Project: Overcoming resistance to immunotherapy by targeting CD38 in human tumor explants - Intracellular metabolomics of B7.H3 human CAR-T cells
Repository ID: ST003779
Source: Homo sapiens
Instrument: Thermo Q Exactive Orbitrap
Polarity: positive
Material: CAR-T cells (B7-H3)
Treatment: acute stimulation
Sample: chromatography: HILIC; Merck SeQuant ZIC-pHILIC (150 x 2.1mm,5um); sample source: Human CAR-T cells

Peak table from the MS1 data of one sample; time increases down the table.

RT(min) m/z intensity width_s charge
0.75 263.125 4.8e5 6 -
0.75 228.124 4.8e5 5 -
0.75 264.146 4.8e5 7 -
0.75 230.104 4.7e5 6 -
0.75 212.114 4.7e5 5 -
0.75 274.141 4.6e5 11 -
0.75 181.072 4.6e5 5 -
0.75 235.119 4.6e5 6 -
0.75 262.130 4.6e5 5 -
0.75 166.109 4.5e5 6 -
0.75 256.131 4.5e5 8 -
0.75 203.093 4.5e5 5 -
0.75 180.077 4.4e5 5 -
0.75 275.125 4.4e5 8 -
0.75 225.135 4.4e5 5 -
0.75 268.131 4.3e5 12 -
0.75 226.130 4.3e5 7 -
0.75 173.104 4.2e5 8 -
0.75 174.078 4.2e5 5 -
0.75 227.114 4.2e5 6 -
0.75 265.141 4.1e5 7 -
0.75 289.141 3.9e5 8 -
0.75 255.135 3.9e5 7 -
0.75 200.094 3.8e5 6 -
0.75 99.067 3.7e5 5 -
0.75 221.140 3.6e5 5 -
0.75 191.129 3.6e5 5 -
0.75 209.140 3.5e5 7 -
0.75 74.080 3.4e5 6 -
0.75 201.114 3.4e5 5 -
0.75 114.103 3.3e5 6 -
0.75 208.109 3.3e5 6 -
0.75 190.098 3.2e5 5 -
0.75 192.113 3.1e5 5 -
0.75 169.098 3.0e5 5 -
0.91 152.082 2.6e6 5 -
0.91 169.109 2.6e6 5 -
0.91 113.071 2.6e6 5 -
0.91 139.098 2.5e6 5 -
0.91 193.109 2.5e6 5 -
0.91 102.066 2.4e6 5 -
0.91 181.109 2.3e6 5 -
0.91 141.077 2.3e6 5 -
0.91 168.113 2.3e6 5 -
0.91 144.113 2.2e6 5 -
0.91 123.067 2.2e6 5 -
0.91 127.087 2.2e6 5 -
0.91 138.103 2.0e6 5 -
0.91 114.066 1.9e6 5 -
0.91 165.077 1.9e6 5 -
0.91 194.104 1.9e6 5 -
0.91 165.114 1.9e6 5 1
0.91 197.104 1.9e6 5 -
0.91 131.082 1.9e6 5 -
0.91 130.098 1.9e6 5 -
0.91 87.092 1.8e6 5 -
0.91 220.120 1.8e6 4 -
0.91 116.082 1.7e6 5 -
0.91 175.098 1.7e6 5 -
0.91 150.103 1.7e6 5 -
0.91 164.093 1.6e6 5 -
0.91 208.120 1.6e6 5 -
0.91 142.098 1.6e6 5 -
0.91 89.071 1.6e6 5 -
0.91 158.093 1.5e6 4 -
0.91 153.114 1.5e6 5 -
0.91 153.077 1.5e6 5 -
0.91 217.120 1.5e6 4 -
0.91 178.109 1.5e6 5 -
0.91 209.104 1.5e6 4 -
0.91 206.104 1.5e6 5 -
0.91 144.077 1.5e6 5 -
0.91 191.093 1.4e6 5 -
0.91 148.087 1.4e6 6 -
0.91 177.114 1.3e6 5 -
0.91 182.093 1.3e6 5 -
0.91 184.108 1.3e6 5 -
0.91 142.061 1.3e6 5 -
0.91 202.109 1.3e6 5 -
0.91 195.088 1.3e6 5 -
0.91 183.088 1.2e6 4 -
0.91 211.119 1.2e6 4 -
0.91 176.093 1.2e6 5 -
0.91 87.055 1.2e6 5 -
0.91 168.077 1.2e6 5 -
0.91 205.109 1.2e6 5 -
0.91 143.082 1.2e6 5 -
0.91 232.120 1.1e6 4 -
0.91 129.102 1.1e6 5 -
0.91 164.082 1.1e6 5 -
0.91 195.125 1.1e6 5 -
0.91 172.108 1.0e6 4 -
0.91 183.124 1.0e6 5 -
0.91 129.066 1.0e6 5 -
0.91 192.125 1.0e6 5 -
0.91 236.115 1.0e6 4 -
0.91 141.066 9.9e5 5 -
0.91 109.076 9.5e5 6 -
0.91 234.135 9.4e5 4 -
0.91 161.082 9.3e5 5 -
0.91 171.088 9.1e5 5 -
0.91 218.104 9.1e5 5 -
0.91 119.082 9.1e5 6 -
0.91 185.104 9.0e5 4 -
0.91 180.088 9.0e5 5 -
0.91 223.119 8.8e5 5 -
0.91 188.093 8.7e5 6 -
0.91 99.092 8.7e5 5 -
0.91 178.098 8.7e5 5 -
0.91 128.118 8.5e5 5 -
0.91 146.093 8.5e5 4 -
0.91 84.056 8.1e5 5 -
0.91 108.056 8.1e5 5 -
0.91 238.130 8.0e5 6 -
0.91 219.099 8.0e5 4 -
0.91 75.055 8.0e5 5 -
0.91 189.114 7.9e5 5 -
0.91 156.113 7.9e5 5 -
0.91 233.115 7.9e5 4 -
0.91 182.104 7.8e5 4 -
0.91 259.131 7.8e5 4 -
0.91 224.115 7.8e5 4 -
0.91 100.051 7.7e5 5 -
0.91 196.120 7.7e5 5 -
0.91 150.066 7.7e5 6 -
0.91 204.125 7.6e5 5 -
0.91 180.113 7.5e5 5 -
0.91 216.125 7.5e5 5 -
0.91 247.130 7.4e5 5 -
0.91 222.135 7.4e5 5 -
0.91 177.077 7.2e5 5 -
0.91 199.119 7.0e5 5 -
0.91 130.061 7.0e5 5 -
0.91 196.108 6.9e5 5 -
0.91 192.088 6.8e5 5 -
0.91 155.082 6.8e5 5 -
0.91 172.072 6.8e5 5 -
0.91 250.130 6.7e5 4 -
0.91 181.072 6.7e5 4 -
0.91 212.115 6.7e5 7 -
0.91 198.099 6.6e5 7 -
0.91 127.050 6.6e5 5 -
0.91 186.088 6.5e5 7 -
0.91 235.130 6.5e5 4 -
0.91 210.099 6.5e5 4 -
0.91 221.104 6.5e5 5 -
0.91 113.082 6.5e5 5 -
0.91 222.099 6.4e5 4 -
0.91 141.102 6.4e5 5 -
0.91 246.135 6.3e5 5 -
0.91 245.115 6.3e5 4 -
0.91 152.093 6.2e5 5 -
0.91 114.103 5.8e5 5 -
0.91 139.062 5.8e5 6 -
0.91 248.114 5.7e5 5 -
0.91 99.067 5.6e5 5 -
0.91 174.088 5.5e5 7 -
0.91 103.050 5.5e5 10 -
0.91 219.124 5.4e5 5 -
0.91 182.129 5.4e5 5 -
0.91 187.098 5.4e5 5 -
0.91 115.050 5.4e5 5 -
0.91 227.114 5.3e5 10 -
0.91 157.097 5.3e5 5 -
0.91 229.120 5.3e5 5 -
0.91 100.087 5.3e5 5 -
0.91 207.088 5.3e5 5 -
0.91 194.093 5.2e5 5 -
0.91 226.130 5.1e5 10 -
0.91 231.135 5.1e5 6 -
0.91 169.072 5.1e5 5 -
0.91 221.115 5.1e5 8 -
0.91 198.088 4.9e5 6 -
0.91 203.104 4.9e5 7 -
0.91 225.135 4.8e5 7 -
0.91 262.130 4.8e5 6 -
0.91 234.099 4.8e5 7 -
0.91 199.083 4.7e5 8 -
0.91 127.098 4.6e5 5 -
0.91 162.103 4.6e5 5 -
0.91 157.072 4.6e5 7 -
0.91 249.146 4.6e5 6 -
0.91 214.109 4.5e5 5 -
0.91 210.135 4.5e5 8 -
0.91 180.077 4.5e5 5 -
0.91 243.135 4.4e5 6 -
0.91 225.099 4.4e5 6 -
0.91 204.088 4.4e5 5 -
0.91 159.088 4.3e5 5 -
0.91 252.109 4.3e5 6 -
0.91 235.119 4.3e5 7 -
0.91 121.076 4.2e5 6 -
0.91 152.118 4.2e5 5 -
0.91 167.129 4.2e5 5 -
0.91 261.146 4.2e5 5 -
0.91 244.120 4.1e5 5 -
0.91 186.124 4.1e5 5 -
0.91 198.124 4.1e5 5 -
0.91 230.104 4.0e5 5 -
0.91 166.109 4.0e5 5 -
